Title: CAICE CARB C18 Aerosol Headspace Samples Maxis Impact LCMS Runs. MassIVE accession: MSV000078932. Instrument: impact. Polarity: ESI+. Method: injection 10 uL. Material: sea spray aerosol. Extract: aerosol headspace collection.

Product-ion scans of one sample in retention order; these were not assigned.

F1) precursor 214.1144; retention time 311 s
132.958 100
150.970 44
114.947 41
142.954 32
155.977 20
131.950 18
133.957 18
109.099 17
89.971 15
130.960 14
173.111 14
166.070 14
149.960 14
122.144 13
153.120 12
147.116 12
168.981 12
129.071 12
179.045 12
145.956 11
191.038 11
134.057 11

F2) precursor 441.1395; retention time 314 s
119.046 100
282.101 61
253.179 57
287.081 57
344.154 55
305.096 53
423.151 52
143.006 46
281.110 44
120.050 43
181.051 41
241.095 41
306.108 41
343.092 41
157.032 40
207.048 40
259.113 40
279.063 40
381.187 40
203.070 40
281.183 40
304.989 40

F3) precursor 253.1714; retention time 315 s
191.972 100
132.956 75
171.964 60
173.962 56
130.962 50
142.954 46
150.975 41
168.922 41
131.952 40
116.926 39
121.098 35
87.026 31
147.014 29
130.989 28
124.982 27
151.977 27
91.101 27
167.102 27
81.873 26
149.960 25
153.087 25
149.061 25

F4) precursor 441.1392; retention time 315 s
305.099 100
239.091 74
98.973 61
292.336 55
185.076 52
288.088 51
365.096 49
262.118 48
272.092 48
339.148 48
153.086 45
267.057 45
271.121 45
119.047 44
133.981 44
205.099 43
211.045 43
253.117 42
362.150 42
237.114 42
212.026 41
254.102 41

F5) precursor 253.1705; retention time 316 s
132.957 100
142.953 89
168.924 73
173.961 65
191.968 62
98.972 58
149.960 52
147.084 51
112.986 39
175.020 37
139.008 37
150.970 36
197.082 35
116.926 33
149.105 33
234.893 33
222.115 32
130.028 31
148.114 30
221.088 30
142.080 29
119.052 29

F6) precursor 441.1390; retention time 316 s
119.049 100
287.093 50
319.142 49
224.031 38
369.219 37
242.110 35
322.176 35
233.049 34
319.096 34
255.121 33
439.312 33
141.096 32
253.177 32
339.088 32
131.005 32
291.048 32
351.110 32
398.152 32
187.917 31
177.834 30
185.141 30
211.976 30

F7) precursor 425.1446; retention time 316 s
423.136 100
310.088 97
125.045 94
293.102 93
112.993 92
377.318 87
327.117 85
176.053 80
361.447 79
219.041 76
121.102 73
181.981 73
182.003 73
209.071 73
233.103 73
236.123 73
172.993 70
116.984 69
159.119 69
180.974 69
235.033 69
313.902 69

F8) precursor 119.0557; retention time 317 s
92.047 100
62.962 39
106.067 37
89.952 36
93.051 31
107.069 30
107.887 30
73.962 27

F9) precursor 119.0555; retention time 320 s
119.058 100
92.049 30
102.028 10
78.974 8
93.045 8
63.986 8

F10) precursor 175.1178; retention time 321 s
132.067 100
131.059 49
145.071 44
159.094 40
133.073 39
157.077 30
158.080 24
153.018 23
155.050 19
173.109 19
107.059 19
134.083 16
135.926 16
109.076 15
134.954 15
160.989 15
167.042 15
97.108 15
119.006 14
132.954 14
127.838 14
118.049 13

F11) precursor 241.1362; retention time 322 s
111.079 100
98.974 60
139.076 53
107.085 28
105.071 20
165.090 19
116.984 18
167.150 17
158.011 17
149.135 17
123.081 16
119.080 15
137.097 15
177.010 14
167.042 12
177.026 12
105.033 11
189.045 11
144.095 11
215.067 11
120.026 10
135.090 10

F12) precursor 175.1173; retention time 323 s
132.067 100
131.060 24
173.106 17
98.974 16
157.075 15
158.080 14
101.058 10
159.100 10
156.942 9
145.072 9
171.037 9
166.942 8
133.070 8
133.086 8
96.998 8
115.008 8
153.021 8
160.108 8
114.956 8
134.091 8
126.985 8
131.082 7

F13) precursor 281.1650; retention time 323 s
171.062 100
119.048 44
172.068 18
98.974 17
175.010 15
193.015 15
185.080 13
211.033 13
173.085 12
119.086 12
133.098 11
152.839 11
153.028 11
134.875 10
152.046 10
156.885 9
171.092 9
125.003 9
120.053 9
165.087 9
201.075 9
113.003 9

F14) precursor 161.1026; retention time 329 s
145.075 100
161.104 57
146.082 42
132.069 19
131.063 14
124.994 12
92.049 12
134.073 11
147.089 11
118.049 11
105.031 10
139.034 10
119.097 9
148.085 9
133.025 9
119.058 9
120.061 9
138.999 8
157.833 8
155.035 8
137.985 7
131.041 7

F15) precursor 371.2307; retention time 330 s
271.127 100
330.078 93
290.948 83
251.122 81
331.056 73
264.124 66
98.975 64
255.127 64
92.955 62
121.964 62
194.991 62
119.045 61
263.059 61
348.054 60
198.996 58
343.937 58
232.006 57
277.210 57
192.086 56
119.063 55
252.029 55
271.155 55

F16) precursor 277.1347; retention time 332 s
173.967 100
267.132 87
132.963 64
165.023 63
275.168 59
98.974 58
253.114 54
152.146 48
109.106 46
201.044 45
95.010 41
126.052 41
179.112 41
233.122 40
242.050 40
119.086 39
184.825 39
177.027 39
193.056 39
150.139 37
243.154 37
149.193 37

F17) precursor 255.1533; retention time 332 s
195.138 100
149.132 74
139.075 61
167.143 58
109.100 53
151.148 49
137.095 35
135.080 32
111.080 28
107.085 28
125.096 28
133.100 23
153.091 19
177.128 15
191.145 15
121.100 14
193.159 14
123.116 13
119.084 12
135.116 11
175.149 10
196.141 9

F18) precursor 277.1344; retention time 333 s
267.125 100
211.029 78
249.113 75
193.016 73
210.057 68
193.054 56
192.044 55
149.025 54
224.037 52
179.101 50
228.066 50
132.955 48
191.972 46
229.074 43
176.003 42
156.041 41
187.157 41
210.027 41
217.129 41
92.990 40
106.964 40
168.061 37

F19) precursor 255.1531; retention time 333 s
195.138 100
149.133 98
109.099 88
151.146 59
167.143 56
139.074 52
132.957 47
135.080 41
137.095 40
107.084 32
111.079 31
121.100 25
125.095 23
191.143 21
123.117 19
105.069 19
177.129 18
134.107 18
95.083 18
142.954 18
152.154 17
119.086 15

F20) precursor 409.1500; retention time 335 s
119.047 100
252.087 40
164.056 38
355.136 38
235.036 38
112.986 37
177.047 36
366.070 36
335.074 35
115.950 34
123.991 34
131.946 34
152.913 34
236.144 34
323.110 34
243.017 34
96.085 33
312.164 33
162.083 32
105.068 32
205.034 32
151.140 31

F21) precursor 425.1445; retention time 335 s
305.101 100
240.232 58
259.130 56
306.095 52
184.091 51
343.109 51
224.991 50
304.188 50
316.190 50
305.070 50
416.167 50
126.998 48
270.036 48
216.064 47
119.053 45
278.081 45
238.067 45
207.951 43
232.995 43
293.173 43
221.043 42
233.019 42

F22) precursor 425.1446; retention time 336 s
287.154 100
271.087 92
119.049 89
289.100 76
240.236 75
305.111 71
397.098 71
167.037 66
217.135 64
263.043 64
100.000 63
125.976 63
214.142 63
198.971 62
111.088 61
120.046 61
375.968 61
151.071 60
173.017 60
255.169 60
265.205 60
271.135 60

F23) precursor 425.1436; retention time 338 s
262.985 100
119.046 96
141.115 75
245.077 48
242.061 42
192.026 41
403.200 41
111.048 39
359.168 39
239.986 39
305.088 38
407.094 38
305.702 37
391.243 36
72.027 36
254.096 36
266.947 36
274.113 36
340.098 36
171.001 35
186.929 35
258.090 35

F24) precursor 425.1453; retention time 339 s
119.049 100
120.052 28
302.087 14
407.146 13
141.115 13
253.037 13
139.004 13
309.059 12
339.070 12
305.099 12
321.068 12
203.018 12
166.042 11
293.085 11
340.078 11
190.022 10
105.069 10
330.095 10
306.102 9
245.896 9
285.102 9
243.030 9

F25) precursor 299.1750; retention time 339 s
247.172 100
245.114 83
98.977 82
137.100 76
161.100 76
102.051 74
155.965 72
213.080 72
242.190 72
267.132 72
128.960 71
156.892 71
176.001 70
169.970 68
192.106 68
155.104 67
207.158 64
91.052 63
177.126 63
167.073 62
292.980 62
184.093 61

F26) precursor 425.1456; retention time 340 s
119.049 100
112.990 27
339.080 23
185.015 21
305.096 20
267.058 18
211.030 17
253.040 16
203.023 16
120.050 15
91.053 15
193.013 14
121.065 14
239.042 13
321.069 13
302.091 13
281.076 12
312.196 12
179.049 11
191.074 11
354.112 11
303.096 11

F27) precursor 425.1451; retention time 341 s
119.048 100
305.096 52
173.017 40
289.111 37
120.050 35
247.088 29
121.057 24
197.060 24
231.132 24
213.081 24
294.227 24
357.041 23
193.012 22
307.101 22
311.174 21
379.117 21
241.016 20
243.138 20
279.081 20
283.031 20
306.154 20
184.974 20

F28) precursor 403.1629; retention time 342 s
119.048 100
120.053 16
137.061 15
111.043 9
247.064 9
91.051 8
115.961 8
265.112 7
325.863 7
397.962 6
56.957 6
98.972 6
138.035 6
117.963 6
193.088 6
86.096 5
269.938 5
175.021 5
247.093 5
230.075 5
182.124 5
227.111 5

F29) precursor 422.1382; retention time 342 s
119.049 100
229.049 18
305.087 16
257.112 14
271.076 14
292.136 14
161.042 13
263.055 13
269.117 13
207.043 12
190.983 12
170.040 12
403.211 12
281.071 12
181.089 12
335.106 12
129.054 11
164.918 11
193.027 11
302.095 11
347.983 11
150.966 11

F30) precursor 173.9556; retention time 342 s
132.066 100
158.087 50
133.075 39
131.060 34
157.078 30
105.068 18
97.989 16
115.052 13
98.974 12
120.037 12
137.050 12
143.086 11
132.969 11
160.097 11
172.100 11
137.133 10
115.959 10
159.092 10
133.039 9
165.083 9
92.047 9
119.014 9

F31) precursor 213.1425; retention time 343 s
132.956 100
142.954 46
131.953 32
114.948 25
211.093 22
140.954 21
194.074 18
173.963 17
112.949 16
150.970 16
115.952 13
133.965 13
149.959 11
170.974 11
191.977 10
112.997 10
140.986 10
157.069 9
164.992 9
174.987 9
167.140 9
172.956 9

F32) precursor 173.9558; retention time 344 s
132.067 100
157.076 32
158.083 25
131.058 20
119.060 18
98.976 10
145.109 10
123.014 9
105.064 9
117.057 9
65.074 8
131.084 8
133.073 8
96.058 8
116.935 8
138.009 8
116.969 8
122.045 8
143.056 8
149.023 8
132.015 7
92.940 7

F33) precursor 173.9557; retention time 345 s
132.067 100
158.081 55
131.058 43
159.084 42
98.972 20
145.074 19
163.002 17
133.065 16
149.022 16
108.999 15
157.073 13
131.007 13
134.036 12
131.092 12
88.056 12
93.053 12
127.088 12
100.063 11
143.039 11
119.061 11
133.036 11
120.061 10

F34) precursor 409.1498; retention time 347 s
119.049 100
221.044 78
119.030 71
407.054 71
407.239 71
309.138 70
101.027 69
266.100 69
138.039 64
215.168 64
182.889 62
203.085 61
173.016 60
187.082 60
170.977 59
329.135 59
123.043 56
189.031 55
196.051 55
203.026 54
368.659 54
156.059 53

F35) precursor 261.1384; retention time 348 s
119.049 100
98.975 61
203.022 54
124.991 36
221.036 33
116.986 23
155.001 23
211.027 20
193.019 20
110.972 19
140.981 19
185.011 16
70.986 15
229.045 15
179.050 15
192.032 15
214.057 14
125.993 14
91.055 14
167.006 14
169.053 13
239.044 13

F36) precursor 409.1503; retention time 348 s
289.102 100
141.110 69
119.056 63
327.142 58
216.957 42
321.074 42
230.057 40
263.074 39
313.125 38
207.095 37
268.053 37
298.097 37
161.098 37
227.066 36
251.044 36
281.174 36
240.948 35
328.154 35
293.034 35
138.987 34
166.034 34
263.133 34

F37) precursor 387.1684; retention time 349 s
105.069 100
121.064 38
103.052 20
119.049 17
106.072 16
104.056 11
122.070 10
154.998 8
129.052 8
120.057 7
111.046 7
288.143 7
99.042 6
306.973 6
155.960 6
171.081 6
91.053 6
93.067 6
163.090 6
203.026 6
206.983 6
119.085 6

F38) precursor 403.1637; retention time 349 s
119.048 100
105.069 47
121.065 39
137.061 11
106.069 9
129.056 9
91.052 8
111.043 8
147.063 8
93.070 7
122.068 5
130.055 5
166.040 4
267.124 4
120.051 4
96.039 4
193.080 3
109.002 3
144.024 3
159.083 3
199.036 3
153.041 3

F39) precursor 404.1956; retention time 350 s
105.069 100
121.065 47
166.038 17
129.053 13
185.012 12
111.043 11
226.066 10
106.073 10
144.024 9
119.048 8
257.034 7
103.054 6
122.069 6
91.052 5
147.066 5
93.069 5
158.996 5
267.121 5
143.002 4
153.034 4
175.042 4
98.973 4

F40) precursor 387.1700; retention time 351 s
105.069 100
121.064 21
106.072 14
103.053 6
119.048 5
122.068 3
93.067 3

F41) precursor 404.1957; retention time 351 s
105.068 100
121.064 64
147.065 15
93.066 14
111.041 12
185.014 12
119.048 12
124.993 12
103.052 10
144.026 9
153.031 9
175.048 8
267.122 8
166.039 8
122.067 8
99.041 7
149.036 6
131.088 6
226.067 6
138.025 6
120.048 5
273.032 5

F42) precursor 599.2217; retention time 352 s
409.161 100
286.101 42
226.068 32
235.078 23
211.098 19
410.163 16
306.091 15
105.070 14
406.654 14
213.062 13
110.015 13
277.183 13
198.051 12
176.038 12
175.043 12
503.048 12
233.156 11
305.175 11
214.110 11
329.141 11
150.971 11
153.035 11

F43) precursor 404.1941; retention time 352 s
105.067 100
121.064 71
119.048 26
129.053 19
122.068 18
106.071 17
223.109 13
111.043 12
217.050 11
259.121 10
235.171 10
103.053 10
267.126 9
277.072 9
259.089 9
91.055 8
130.059 8
351.088 8
64.034 7
237.176 7
143.006 7
117.963 7

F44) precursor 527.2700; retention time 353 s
141.113 100
112.086 31
386.168 15
142.114 14
223.112 9
235.169 9
371.100 9
114.099 9
156.027 9
213.154 9
329.192 9
150.054 9
445.155 8
291.986 8
430.863 8
109.097 8
269.055 8
269.223 8
269.017 8
271.115 8
366.104 8
387.175 8

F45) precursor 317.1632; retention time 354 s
261.144 100
262.145 77
203.103 75
135.035 64
179.068 58
182.107 55
135.113 51
221.150 51
251.018 50
121.098 49
221.035 49
191.134 48
233.156 48
140.103 47
163.120 47
233.129 47
153.023 46
173.124 46
273.103 46
279.137 46
199.100 45
100.117 44

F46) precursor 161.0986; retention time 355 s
145.075 100
146.082 33
119.060 17
132.067 16
98.977 15
132.993 11
129.066 10
116.984 9
122.999 9
120.067 8
96.996 8
131.053 8
143.861 8
108.858 7
119.019 7
101.960 6
147.085 5
133.050 5
149.130 4
144.061 3

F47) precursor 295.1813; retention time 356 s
149.023 100
150.026 15
121.028 14
123.081 9
137.060 9
176.111 7
221.127 7
137.096 7
135.040 5
163.108 5
166.963 5
137.132 5
235.064 5
224.106 5
213.075 4
133.022 4
188.105 4
166.993 4
82.097 4
121.061 4
145.121 4
203.112 4

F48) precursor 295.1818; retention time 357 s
149.022 100
163.114 25
123.080 21
137.095 17
137.058 17
150.030 16
121.101 16
179.102 15
119.085 15
113.132 13
210.864 12
107.048 11
146.940 11
168.929 11
105.067 11
165.000 11
223.101 11
98.975 10
121.026 10
157.958 10
115.076 10
136.086 10

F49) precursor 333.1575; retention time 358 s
188.990 100
331.197 100
194.997 91
127.007 88
183.099 85
236.062 82
269.834 82
178.006 80
177.013 79
229.201 77
232.022 77
247.111 77
128.022 74
231.980 74
252.998 73
96.969 70
163.151 70
177.972 70
177.129 68
202.997 68
144.891 67
201.953 67

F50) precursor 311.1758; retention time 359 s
209.117 100
149.023 88
237.113 37
153.055 33
181.125 17
150.029 16
125.059 15
210.119 12
119.062 10
111.041 10
191.106 9
109.060 8
209.083 8
135.119 6
181.053 6
254.084 6
255.086 6
161.105 6
143.087 6
98.977 6
99.984 6
138.840 6

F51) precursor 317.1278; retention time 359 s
261.075 100
245.081 64
175.010 38
256.962 35
222.992 31
98.975 30
233.105 27
151.069 24
212.986 24
204.980 24
131.919 23
178.131 23
195.979 23
212.951 23
159.115 22
272.988 22
113.077 22
171.881 22
214.920 22
279.057 22
205.977 22
146.030 21

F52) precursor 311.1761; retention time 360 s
149.023 100
209.119 35
150.025 25
237.112 14
175.074 12
191.101 12
309.214 11
203.072 11
210.123 9
155.975 8
192.116 8
111.043 8
153.051 7
119.045 7
125.038 6
163.108 6
121.028 6
168.983 6
207.178 6
135.119 5
116.113 5
137.099 5

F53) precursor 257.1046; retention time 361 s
132.958 100
142.958 98
199.123 54
173.962 50
131.950 41
180.044 36
255.197 35
72.024 34
98.975 33
210.125 33
213.073 32
114.946 31
121.100 29
197.013 29
119.051 28
155.032 28
159.004 28
111.050 28
151.145 27
176.032 27
209.980 27
89.057 27

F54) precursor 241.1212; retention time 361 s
98.973 100
225.117 37
147.010 25
139.074 24
139.043 19
105.074 19
195.078 18
167.040 17
207.105 17
111.083 15
223.098 15
213.119 15
116.986 14
132.091 13
169.071 13
96.992 13
215.098 13
223.032 13
224.952 13
95.088 13
192.178 13
121.031 13

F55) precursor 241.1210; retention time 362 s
98.974 100
225.119 59
139.076 31
158.013 29
169.056 26
116.988 24
129.068 19
111.077 19
151.040 18
228.092 18
146.126 18
140.006 17
72.002 17
208.106 17
50.951 16
223.098 16
133.016 16
151.154 16
166.999 16
226.126 16
107.096 16
180.886 15

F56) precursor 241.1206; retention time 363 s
98.974 100
139.999 23
207.103 20
223.122 19
174.902 18
116.988 18
199.075 16
131.051 16
149.030 16
136.042 15
191.079 15
169.056 14
97.063 14
95.084 13
177.002 13
209.080 13
111.073 13
186.025 13
191.129 13
87.916 13
169.990 13
150.981 12

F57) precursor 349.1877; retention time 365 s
251.095 100
269.113 60
287.118 57
307.168 52
165.095 47
166.085 46
222.997 46
201.151 44
225.134 43
292.163 43
247.167 43
265.138 43
153.965 42
239.010 42
109.102 41
131.032 41
145.090 41
147.978 41
175.097 41
243.126 41
91.050 40
107.083 40

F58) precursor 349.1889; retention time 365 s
269.110 100
331.190 65
305.123 59
154.122 57
121.063 56
277.952 55
172.102 52
151.120 51
163.077 51
191.192 51
98.978 50
227.981 49
118.957 48
161.052 48
166.059 47
151.142 46
167.042 45
186.093 44
213.046 44
133.046 43
174.997 43
288.028 42

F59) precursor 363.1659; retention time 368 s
184.133 100
122.096 27
124.109 19
302.166 16
185.139 16
140.113 9
207.135 9
196.017 8
203.096 7
272.147 7
182.977 7
241.074 7
107.074 6
227.126 6
121.037 6
173.132 6
299.001 6
240.084 6
119.051 6
176.043 6
177.055 6
317.182 6

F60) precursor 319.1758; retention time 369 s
317.178 100
132.015 93
235.128 91
225.095 87
227.006 87
197.099 85
135.079 83
160.986 78
219.106 78
301.164 78
129.023 75
157.017 74
174.017 74
231.023 74
175.001 72
187.887 72
301.226 72
110.119 71
139.107 71
261.140 71
161.095 70
302.204 70

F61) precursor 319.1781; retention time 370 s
261.145 100
125.029 58
148.894 57
231.123 57
134.103 56
151.069 56
163.070 56
213.131 55
237.065 55
195.125 54
170.967 53
116.989 52
279.107 52
219.144 51
317.124 51
224.127 50
96.091 49
98.970 49
174.913 49
107.090 48
239.023 48
201.933 47

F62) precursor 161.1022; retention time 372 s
145.076 100
146.084 28
119.058 24
132.067 15
53.952 12
147.078 10
124.064 10
131.058 8
159.090 8
130.996 8
92.053 8
98.970 7
133.069 7
80.991 5
131.012 5

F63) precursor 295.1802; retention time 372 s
149.023 100
157.059 34
98.973 18
293.207 18
134.073 17
167.920 17
150.031 16
125.096 16
179.923 16
248.119 15
134.050 14
149.127 14
212.072 14
145.095 14
142.999 13
159.122 13
109.029 13
238.934 13
276.168 13
135.113 13
185.998 13
205.969 13
